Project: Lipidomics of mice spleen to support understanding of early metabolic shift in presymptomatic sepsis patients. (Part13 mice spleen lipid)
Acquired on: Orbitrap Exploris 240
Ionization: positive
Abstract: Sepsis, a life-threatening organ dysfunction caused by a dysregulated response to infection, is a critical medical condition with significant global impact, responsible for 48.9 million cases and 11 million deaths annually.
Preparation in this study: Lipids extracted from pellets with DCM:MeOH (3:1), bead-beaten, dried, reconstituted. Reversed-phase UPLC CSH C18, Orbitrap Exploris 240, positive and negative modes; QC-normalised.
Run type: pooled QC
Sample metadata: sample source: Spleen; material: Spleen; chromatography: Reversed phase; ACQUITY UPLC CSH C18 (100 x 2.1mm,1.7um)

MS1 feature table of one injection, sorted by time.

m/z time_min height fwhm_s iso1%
371.101 13.19 6.5e6 4 37
429.089 13.19 4.7e6 4 37
415.037 13.19 4.1e6 4 -
268.082 13.19 3.9e6 5 -
1098.320 13.19 3.5e6 5 -
308.026 13.19 3.4e6 5 -
268.830 13.19 3.0e6 4 -
341.018 13.19 2.8e6 4 -
268.072 13.19 2.7e6 5 -
1086.323 13.19 2.3e6 7 -
268.823 13.19 2.0e6 5 -
1126.323 13.19 1.8e6 6 -
360.362 13.19 1.5e6 15 -
1099.321 13.20 6.9e6 5 -
225.043 13.20 3.8e6 5 -
268.581 13.20 3.7e6 4 50
877.158 13.20 2.4e6 4 84
266.999 13.20 2.4e6 4 -
268.451 13.20 1.6e6 4 -
1113.335 13.21 7.1e6 6 -
285.010 13.21 6.7e6 5 -
991.190 13.21 2.7e6 3 46
818.278 13.23 2.1e6 3 -
796.584 13.23 1.8e6 7 -
1026.283 13.24 6.0e6 8 99
876.303 13.24 4.9e6 3 83
879.301 13.24 2.3e6 3 -
1088.323 13.24 2.2e6 3 -
624.237 13.25 4.9e6 4 55
641.511 13.25 4.3e6 3 -
1087.323 13.25 1.9e6 8 -
657.486 13.25 1.6e6 3 -
806.967 13.25 1.5e6 5 -
819.603 13.25 1.2e6 10 -
743.548 13.25 9.3e5 6 -
834.257 13.26 5.5e6 5 72
1010.325 13.26 2.2e6 3 92
1160.233 13.26 2.0e6 3 107
777.575 13.26 1.5e6 8 -
850.668 13.26 9.9e5 3 -
1064.255 13.26 8.5e5 5 -
839.868 13.26 8.2e5 5 -
388.394 13.27 3.2e6 20 -
1016.266 13.27 2.7e6 8 -
780.590 13.27 2.5e6 4 42
796.085 13.27 1.7e6 5 -
766.571 13.27 1.7e6 6 -
1105.174 13.27 1.3e6 4 81
816.099 13.27 1.1e6 5 -
1104.175 13.27 1.1e6 3 -
785.327 13.27 9.2e5 6 -
1029.176 13.27 8.7e5 3 -
776.078 13.27 7.7e5 5 -
696.650 13.27 7.2e5 3 -
799.669 13.28 2.4e6 5 55
954.262 13.28 1.9e6 4 78
1106.263 13.28 1.7e6 5 42
810.472 13.28 1.4e6 5 -
779.244 13.28 1.2e6 5 -
861.504 13.28 9.3e5 5 -
786.956 13.28 6.1e5 5 -
1296.343 13.29 7.2e6 5 119
953.263 13.29 1.8e6 5 -
952.262 13.29 1.7e6 5 -
1238.263 13.29 1.7e6 19 77
1353.406 13.29 1.3e6 4 109
803.469 13.29 1.2e6 5 -
757.227 13.29 1.2e6 6 -
797.586 13.29 1.1e6 3 -
832.362 13.29 9.6e5 5 -
810.600 13.29 9.5e5 11 -
803.251 13.29 8.8e5 4 144
1352.405 13.29 8.0e5 5 -
813.683 13.30 2.3e6 5 48
773.653 13.30 2.3e6 5 37
822.601 13.30 1.2e6 3 -
821.604 13.30 1.0e6 5 -
850.625 13.30 9.7e5 7 -
814.225 13.30 8.6e5 3 -
772.454 13.30 8.3e5 6 -
836.618 13.30 8.0e5 7 -
759.227 13.30 7.9e5 3 -
759.672 13.30 7.4e5 6 -
868.887 13.30 6.9e5 5 -
1223.326 13.31 5.8e6 3 94
1222.325 13.31 4.5e6 4 -
806.599 13.31 1.4e6 10 -
828.734 13.31 1.3e6 6 -
772.581 13.31 1.3e6 8 -
798.589 13.31 1.3e6 7 -
785.581 13.31 1.3e6 5 -
764.569 13.31 1.2e6 8 -
854.252 13.31 1.0e6 4 -
776.617 13.31 1.0e6 5 -
790.583 13.31 9.3e5 6 -
812.223 13.31 8.6e5 5 -
790.467 13.31 8.6e5 8 -
803.214 13.31 8.3e5 5 -
1122.219 13.31 7.6e5 5 -
1235.251 13.31 7.2e5 5 -
825.108 13.31 6.9e5 5 -
808.667 13.32 2.9e6 4 54
830.650 13.32 2.3e6 4 48
1236.260 13.32 1.5e6 14 -
824.652 13.32 1.3e6 10 43
1180.191 13.32 1.2e6 8 66
1178.194 13.32 9.3e5 6 97
795.257 13.32 8.6e5 6 74
892.661 13.32 7.2e5 6 -
785.689 13.32 6.9e5 8 -
826.609 13.32 5.9e5 7 -
795.473 13.32 5.6e5 4 -
1254.189 13.33 1.5e6 14 -
1310.252 13.33 1.3e6 11 111
788.580 13.33 8.8e5 6 -
775.909 13.33 8.5e5 5 -
950.703 13.33 8.4e5 3 -
846.872 13.33 7.7e5 7 -
1314.249 13.33 7.3e5 9 -
630.193 13.33 5.5e5 14 -
982.258 13.34 2.4e6 3 88
819.484 13.34 9.1e5 5 -
804.929 13.34 7.2e5 3 -
819.277 13.34 7.1e5 10 -
799.592 13.34 6.7e5 6 -
866.316 13.34 5.7e5 3 -
1117.356 13.36 1.3e6 3 -
817.604 13.36 9.6e5 5 -
644.598 13.36 9.5e5 3 -
793.585 13.36 7.9e5 8 -
610.540 13.36 7.3e5 3 -
894.297 13.37 4.3e6 5 55
964.302 13.37 2.3e6 4 93
1255.189 13.37 1.6e6 16 121
1312.249 13.37 1.5e6 10 77
951.286 13.37 1.3e6 3 86
605.585 13.37 7.8e5 3 -
815.215 13.37 7.0e5 3 -
848.621 13.37 6.8e5 6 -
1217.147 13.37 5.6e5 4 -
1051.153 13.38 5.2e6 6 -
937.270 13.38 2.4e6 4 92
936.269 13.38 2.0e6 5 -
565.567 13.38 2.0e6 6 48
638.656 13.38 1.7e6 6 37
628.195 13.38 1.3e6 20 -
950.286 13.38 1.3e6 5 -
846.624 13.38 8.9e5 6 -
816.218 13.38 6.3e5 3 -
1157.182 13.39 1.4e6 6 -
985.731 13.39 7.6e5 5 -
766.010 13.39 7.4e5 6 -
1223.249 13.40 3.3e6 8 81
1132.275 13.40 3.2e6 6 94
1222.248 13.40 2.6e6 11 -
708.512 13.40 2.0e6 18 -
1071.219 13.40 1.5e6 5 -
802.632 13.40 1.0e6 6 -
830.609 13.40 6.9e5 4 -
1181.295 13.40 6.4e5 5 -
1331.206 13.40 5.5e5 4 -
1086.251 13.41 6.4e6 6 101
1050.157 13.41 4.7e6 6 -
1052.154 13.41 3.7e6 5 54
1195.313 13.41 3.5e6 5 60
1065.133 13.41 2.9e6 5 84
794.313 13.41 1.5e6 4 -
1070.218 13.41 1.1e6 4 -
1011.167 13.41 9.5e5 10 63
1045.310 13.41 9.4e5 5 -
1087.323 13.41 8.0e5 4 -
835.616 13.41 6.8e5 8 -
833.613 13.41 6.6e5 6 107
1192.243 13.41 6.2e5 6 -
1328.211 13.41 5.4e5 11 -
1043.974 13.41 4.7e5 3 -
1049.151 13.42 3.3e6 6 -
1027.179 13.42 3.1e6 5 84
937.127 13.42 1.8e6 4 82
799.668 13.42 1.5e6 6 43
802.572 13.42 1.5e6 4 -
702.214 13.42 1.4e6 22 -
1099.217 13.42 1.1e6 5 -
796.311 13.42 8.5e5 3 -
817.193 13.43 2.6e6 3 -
1255.282 13.43 2.4e6 15 53
1149.311 13.43 2.1e6 4 90
819.192 13.43 2.1e6 3 54
804.591 13.43 1.9e6 5 71
800.268 13.43 1.7e6 3 -
801.269 13.43 1.4e6 4 -
1228.325 13.43 6.4e5 3 -
805.100 13.43 5.6e5 4 -
684.203 13.43 5.3e5 3 -
1035.381 13.44 3.6e6 3 82
1034.380 13.44 3.5e6 3 -
818.194 13.44 2.5e6 3 -
953.304 13.44 1.3e6 3 85
952.301 13.44 1.1e6 3 -
1268.241 13.44 1.1e6 11 -
